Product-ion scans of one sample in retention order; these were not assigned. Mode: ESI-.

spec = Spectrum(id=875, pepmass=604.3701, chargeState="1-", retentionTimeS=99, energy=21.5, mz_values=[51.974,61.977,240.156,307.032,557.703,604.370], intensity_values=[4.66,4.05,4.67,4.32,5.11,100.00])

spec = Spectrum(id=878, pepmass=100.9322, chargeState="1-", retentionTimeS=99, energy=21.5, mz_values=[53.066,70.884,100.932], intensity_values=[0.52,2.36,100.00])

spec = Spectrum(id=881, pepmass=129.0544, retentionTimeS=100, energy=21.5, mz_values=[50.656,51.392,62.466,70.306,72.910,97.267,99.924,103.508,109.183,129.055], intensity_values=[11.08,9.71,10.42,100.00,11.87,17.22,38.48,12.06,11.68,21.41])

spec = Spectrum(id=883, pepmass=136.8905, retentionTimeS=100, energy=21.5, mz_values=[65.971,93.033,93.044,136.890], intensity_values=[3.53,11.49,3.70,100.00])

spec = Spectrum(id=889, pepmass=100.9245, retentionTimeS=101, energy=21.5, mz_values=[99.924,100.925,100.932,100.964], intensity_values=[37.62,52.05,100.00,0.54])

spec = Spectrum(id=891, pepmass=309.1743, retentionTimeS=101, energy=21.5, mz_values=[225.196,265.219,291.196,309.174], intensity_values=[0.71,1.04,2.21,100.00])

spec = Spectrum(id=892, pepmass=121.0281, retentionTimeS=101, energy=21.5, mz_values=[69.881,89.029,121.028], intensity_values=[16.11,1.93,100.00])

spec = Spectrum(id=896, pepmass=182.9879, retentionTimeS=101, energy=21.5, mz_values=[52.027,68.994,81.974,83.867,112.984,167.987,182.988], intensity_values=[4.24,14.32,4.79,5.86,100.00,6.48,9.09])

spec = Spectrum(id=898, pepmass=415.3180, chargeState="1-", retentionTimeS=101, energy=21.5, mz_values=[57.948,78.029,79.046,102.054,179.881,328.396], intensity_values=[40.53,40.67,39.01,100.00,85.99,47.29])

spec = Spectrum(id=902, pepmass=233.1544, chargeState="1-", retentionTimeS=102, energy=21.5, mz_values=[69.647,233.154], intensity_values=[6.45,100.00])

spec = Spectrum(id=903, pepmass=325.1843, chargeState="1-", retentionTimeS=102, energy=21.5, mz_values=[70.619,98.953,325.184], intensity_values=[4.72,0.57,100.00])

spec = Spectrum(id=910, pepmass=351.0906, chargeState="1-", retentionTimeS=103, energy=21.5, mz_values=[96.959,99.062,99.924,131.914,213.089,251.750,308.023,351.087], intensity_values=[10.25,2.26,34.50,100.00,2.42,2.58,2.63,3.54])

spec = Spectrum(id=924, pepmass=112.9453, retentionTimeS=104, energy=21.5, mz_values=[68.994], intensity_values=[100.00])

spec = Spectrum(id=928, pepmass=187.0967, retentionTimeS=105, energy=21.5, mz_values=[59.045,68.075,69.034,97.930,98.082,98.938,99.924,113.925,125.096,142.927,159.892,187.097], intensity_values=[3.51,3.89,100.00,7.09,4.40,9.77,18.80,26.56,42.24,8.03,6.13,94.43])

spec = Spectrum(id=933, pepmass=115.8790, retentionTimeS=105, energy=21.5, mz_values=[99.924,115.880], intensity_values=[100.00,5.48])

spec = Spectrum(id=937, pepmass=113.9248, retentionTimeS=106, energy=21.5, mz_values=[53.941,67.977,68.994,69.998,70.001,70.006,97.930,113.925], intensity_values=[1.09,1.03,25.20,21.81,9.67,3.03,10.28,100.00])

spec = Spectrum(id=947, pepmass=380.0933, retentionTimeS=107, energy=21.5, mz_values=[53.017,115.919,116.927,127.003,144.922,193.902,335.095], intensity_values=[25.37,87.60,97.12,22.60,98.05,23.71,100.00])

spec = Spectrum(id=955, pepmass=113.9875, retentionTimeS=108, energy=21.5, mz_values=[68.994,69.998,71.008,71.012,71.905,97.930,113.988], intensity_values=[100.00,79.39,12.99,15.55,4.83,44.76,22.42])

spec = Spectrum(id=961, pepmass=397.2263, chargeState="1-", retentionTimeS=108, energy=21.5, mz_values=[59.332,71.183,71.189,71.192,91.561,92.428,119.380,131.177,131.443,165.724,189.310,309.154,397.226], intensity_values=[2.89,4.13,11.46,7.39,3.34,2.99,3.02,2.96,3.02,3.42,3.43,3.18,100.00])

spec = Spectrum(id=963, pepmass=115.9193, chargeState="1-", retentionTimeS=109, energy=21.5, mz_values=[70.920,70.924,99.924,115.919], intensity_values=[1.78,0.74,10.43,100.00])

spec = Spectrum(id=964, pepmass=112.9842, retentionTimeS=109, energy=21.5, mz_values=[68.994,112.984], intensity_values=[100.00,10.12])

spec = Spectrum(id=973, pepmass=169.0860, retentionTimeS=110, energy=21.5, mz_values=[125.059,125.096,139.911,169.086], intensity_values=[4.14,100.00,3.96,28.17])

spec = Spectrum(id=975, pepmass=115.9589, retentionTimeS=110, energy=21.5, mz_values=[69.800,99.924,115.957], intensity_values=[18.58,100.00,5.03])

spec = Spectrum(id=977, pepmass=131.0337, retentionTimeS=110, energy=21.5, mz_values=[77.960,85.064,87.044,98.938,99.924,113.925,131.034], intensity_values=[4.08,7.09,12.32,5.44,81.40,100.00,6.32])

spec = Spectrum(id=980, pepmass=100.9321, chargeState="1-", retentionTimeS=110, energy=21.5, mz_values=[83.929,100.932], intensity_values=[0.61,100.00])

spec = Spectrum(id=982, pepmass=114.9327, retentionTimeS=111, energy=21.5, mz_values=[68.994,97.930,99.924,114.933], intensity_values=[10.37,9.68,75.44,100.00])

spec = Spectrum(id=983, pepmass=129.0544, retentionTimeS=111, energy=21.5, mz_values=[55.893,57.033,85.028,91.900,99.924,117.091,129.054], intensity_values=[37.99,55.42,45.70,41.50,70.21,39.58,100.00])

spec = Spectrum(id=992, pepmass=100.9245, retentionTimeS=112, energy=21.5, mz_values=[83.929,100.925], intensity_values=[1.14,100.00])

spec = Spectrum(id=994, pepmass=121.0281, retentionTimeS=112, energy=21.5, mz_values=[73.884,77.931,94.104,116.004,121.028], intensity_values=[2.41,2.03,1.88,2.75,100.00])

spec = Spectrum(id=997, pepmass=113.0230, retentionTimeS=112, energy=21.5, mz_values=[68.994,69.879], intensity_values=[100.00,2.40])

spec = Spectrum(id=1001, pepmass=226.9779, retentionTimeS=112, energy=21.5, mz_values=[52.000,75.939,112.984], intensity_values=[5.35,5.95,100.00])

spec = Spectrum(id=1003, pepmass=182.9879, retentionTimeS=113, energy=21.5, mz_values=[68.994,112.984,139.112,139.908,167.988,178.074,182.988], intensity_values=[10.88,100.00,5.40,3.91,3.90,3.71,4.06])

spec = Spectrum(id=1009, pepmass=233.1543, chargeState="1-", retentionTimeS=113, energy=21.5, mz_values=[52.923,83.049,146.937,167.071,176.227,222.091,233.154], intensity_values=[1.19,1.53,1.15,1.27,1.30,1.18,100.00])

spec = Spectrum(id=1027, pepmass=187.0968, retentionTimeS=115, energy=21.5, mz_values=[70.925,96.030,97.930,98.938,99.924,113.925,115.920,116.927,125.096,142.898,142.928,158.892,159.892,187.097], intensity_values=[20.68,5.45,12.72,14.29,24.40,39.62,6.69,5.36,44.09,4.98,8.40,6.41,5.61,100.00])

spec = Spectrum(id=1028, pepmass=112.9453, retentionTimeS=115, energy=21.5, mz_values=[68.994], intensity_values=[100.00])

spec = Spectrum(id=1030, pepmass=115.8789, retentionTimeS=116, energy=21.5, mz_values=[99.924,115.876], intensity_values=[100.00,6.05])

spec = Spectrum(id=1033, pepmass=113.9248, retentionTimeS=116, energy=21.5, mz_values=[68.994,69.998,70.001,70.005,97.930,113.925], intensity_values=[22.47,19.97,10.99,2.91,9.69,100.00])

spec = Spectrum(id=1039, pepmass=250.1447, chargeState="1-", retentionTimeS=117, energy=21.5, mz_values=[70.057,70.062,192.769,212.783,250.145], intensity_values=[16.48,6.95,2.25,2.11,100.00])

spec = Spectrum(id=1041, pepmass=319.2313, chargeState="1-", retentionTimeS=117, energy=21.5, mz_values=[60.987,86.113,97.031,303.937,319.231], intensity_values=[2.35,2.62,2.34,2.77,100.00])

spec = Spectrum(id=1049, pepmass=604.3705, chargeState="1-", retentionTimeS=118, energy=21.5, mz_values=[148.179,495.312,547.255,604.369], intensity_values=[4.53,4.97,5.28,100.00])

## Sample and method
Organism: Solanum lycopersicum
Instrument: Thermo Q Exactive Plus Orbitrap
Study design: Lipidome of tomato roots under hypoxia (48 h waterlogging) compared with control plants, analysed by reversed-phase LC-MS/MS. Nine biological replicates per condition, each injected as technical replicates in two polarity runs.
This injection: treatment: hypoxia (48 h waterlogging); extract: isopropanol/chloroform/methanol lipid extraction; strain: Moneymaker; material: roots; method: C30 reversed phase, negative mode
Project: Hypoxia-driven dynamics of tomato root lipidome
